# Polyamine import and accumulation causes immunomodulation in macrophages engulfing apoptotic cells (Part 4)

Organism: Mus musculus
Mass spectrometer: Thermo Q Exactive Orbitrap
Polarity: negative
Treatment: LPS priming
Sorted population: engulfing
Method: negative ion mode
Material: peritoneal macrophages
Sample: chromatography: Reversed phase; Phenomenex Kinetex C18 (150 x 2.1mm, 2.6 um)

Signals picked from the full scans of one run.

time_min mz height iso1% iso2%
0.66 282.958 3.3e5 - -
0.66 200.954 2.4e5 - -
0.66 74.960 2.4e5 - -
0.66 114.055 2.1e5 - -
0.67 130.086 6.9e5 - -
0.67 416.953 2.3e5 - -
0.68 141.016 5.7e7 - -
0.68 430.969 4.9e5 - -
0.68 444.984 4.6e5 13 33
0.68 512.972 2.8e5 - -
0.68 320.971 2.7e5 - -
0.68 526.987 2.3e5 - -
0.69 141.015 6.5e7 4 1
0.69 127.000 2.8e7 3 1
0.69 223.019 5.8e6 7 1
0.69 305.023 5.5e6 10 2
0.69 291.007 4.3e6 7 1
0.69 99.005 4.0e6 2 -
0.69 387.026 3.2e6 11 2
0.69 373.010 3.0e6 - -
0.69 209.004 2.9e6 - -
0.69 181.008 2.6e6 4 -
0.69 469.029 1.6e6 13 3
0.69 263.012 1.3e6 6 -
0.69 166.993 9.5e5 - -
0.69 194.988 7.7e5 - -
0.69 75.007 7.3e5 - -
0.69 127.995 6.9e5 - -
0.69 156.990 5.1e5 - -
0.69 413.003 5.0e5 - -
0.69 320.997 2.9e5 - -
0.69 113.979 2.9e5 - -
0.69 388.984 2.4e5 - -
0.69 234.981 2.2e5 - -
0.69 485.003 1.9e5 - -
0.69 124.000 1.9e5 - -
0.70 113.021 1.3e6 4 -
0.70 345.015 1.1e6 8 -
0.70 84.989 9.6e5 - -
0.70 331.000 7.8e5 - -
